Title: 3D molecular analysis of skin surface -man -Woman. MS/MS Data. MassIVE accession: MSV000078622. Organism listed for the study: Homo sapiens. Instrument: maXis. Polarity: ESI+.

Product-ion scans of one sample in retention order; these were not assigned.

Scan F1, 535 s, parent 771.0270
1. 158.960/21
2. 226.949/100
3. 270.984/18
4. 283.278/17
5. 350.942/16
6. 359.869/15
7. 362.925/28
8. 430.914/32
9. 498.897/21
10. 634.879/60
11. 700.844/15
12. 702.861/46
13. 717.268/24
14. 731.964/19
15. 732.039/15
16. 738.951/19
17. 742.742/17
18. 745.947/20
19. 760.415/16
20. 760.453/45
21. 760.963/18
22. 761.117/19
23. 767.867/17
24. 767.983/21
25. 768.115/19
26. 768.159/17
27. 768.270/16
28. 768.635/22

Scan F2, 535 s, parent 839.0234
1. 158.958/28
2. 226.950/100
3. 227.952/29
4. 294.942/36
5. 353.204/27
6. 362.926/76
7. 430.912/43
8. 469.939/36
9. 566.888/36
10. 569.333/31
11. 702.867/50
12. 770.848/40
13. 771.289/28
14. 771.996/41
15. 772.487/25
16. 784.869/32
17. 790.325/47
18. 792.244/41
19. 803.479/42
20. 805.335/28
21. 829.367/87
22. 829.917/27
23. 835.797/25
24. 836.158/31
25. 836.262/39
26. 836.276/33
27. 836.299/48
28. 837.259/39

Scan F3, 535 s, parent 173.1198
1. 132.104/47
2. 147.102/81
3. 158.119/90
4. 160.100/100
5. 171.061/76

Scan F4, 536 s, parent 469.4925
1. 214.157/48
2. 226.957/91
3. 255.141/51
4. 265.961/100
5. 268.960/48
6. 286.037/60
7. 336.921/45
8. 358.888/35
9. 362.917/52
10. 373.127/45
11. 373.862/39
12. 399.210/42
13. 467.226/55
14. 467.256/56
15. 467.346/86
16. 467.381/82

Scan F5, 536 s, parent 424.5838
1. 193.117/60
2. 200.232/72
3. 218.915/39
4. 219.171/25
5. 269.303/82
6. 270.316/72
7. 271.325/65
8. 310.838/63
9. 355.260/84
10. 356.191/56
11. 356.240/79
12. 361.206/32
13. 378.825/100
14. 415.404/39
15. 422.244/75
16. 422.461/70

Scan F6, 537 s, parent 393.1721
1. 158.961/100
2. 198.950/51
3. 297.943/34
4. 314.243/46
5. 340.830/39
6. 375.091/38
7. 378.691/35
8. 388.177/15
9. 391.188/55

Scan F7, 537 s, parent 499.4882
1. 156.968/5
2. 157.085/36
3. 158.080/8
4. 158.960/17
5. 160.974/9
6. 173.076/7
7. 226.951/100
8. 227.954/16
9. 294.944/6
10. 295.089/5
11. 301.923/12
12. 318.877/7
13. 319.926/9
14. 320.870/8
15. 362.927/15
16. 430.924/11
17. 456.197/8
18. 461.290/6
19. 473.246/11
20. 491.784/6
21. 493.118/6
22. 496.104/5
23. 497.234/7
24. 497.368/9

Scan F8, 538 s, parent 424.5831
1. 200.231/72
2. 201.242/94
3. 214.251/81
4. 239.145/67
5. 254.944/94
6. 258.042/69
7. 270.318/100
8. 287.969/35
9. 354.279/85
10. 421.766/52
11. 422.314/74

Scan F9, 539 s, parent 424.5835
1. 111.110/41
2. 135.001/48
3. 142.885/53
4. 152.039/46
5. 158.024/25
6. 172.205/46
7. 173.096/39
8. 200.235/100
9. 201.244/57
10. 247.089/32
11. 270.117/37
12. 270.316/39
13. 270.980/39
14. 271.311/64
15. 287.975/51
16. 288.928/44
17. 296.900/39
18. 299.359/38
19. 307.145/49
20. 337.129/39
21. 382.214/46
22. 382.299/22
23. 386.148/33
24. 421.921/21
25. 422.150/38
26. 422.219/42
27. 422.465/37
28. 422.874/48

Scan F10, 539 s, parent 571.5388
1. 173.152/36
2. 214.155/47
3. 216.920/18
4. 226.952/19
5. 231.201/27
6. 243.175/46
7. 272.194/34
8. 272.696/24
9. 273.202/23
10. 294.942/24
11. 301.221/22
12. 301.739/31
13. 330.736/19
14. 337.166/20
15. 369.260/19
16. 371.239/19
17. 384.403/23
18. 387.271/19
19. 388.286/29
20. 389.275/23
21. 436.849/21
22. 445.319/21
23. 500.852/23
24. 537.006/19
25. 543.378/19
26. 569.205/20
27. 569.312/100
28. 569.365/20

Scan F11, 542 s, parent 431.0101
1. 158.967/6
2. 226.951/100
3. 226.981/6
4. 227.954/13
5. 228.948/5
6. 294.939/8
7. 362.922/11
8. 388.866/6
9. 428.291/5
10. 428.728/5
11. 429.157/5
12. 429.210/5
13. 429.315/18

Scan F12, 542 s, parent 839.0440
1. 173.083/21
2. 216.917/23
3. 226.954/100
4. 294.938/46
5. 362.927/66
6. 362.972/20
7. 426.930/21
8. 430.914/53
9. 431.918/22
10. 434.897/23
11. 475.949/21
12. 566.892/32
13. 567.914/23
14. 702.858/68
15. 703.860/19
16. 741.886/21
17. 751.405/25
18. 770.844/38
19. 771.488/19
20. 774.935/22
21. 781.718/23
22. 781.768/22
23. 793.695/27
24. 805.442/22
25. 818.357/20
26. 826.505/20
27. 836.531/20
28. 836.753/27
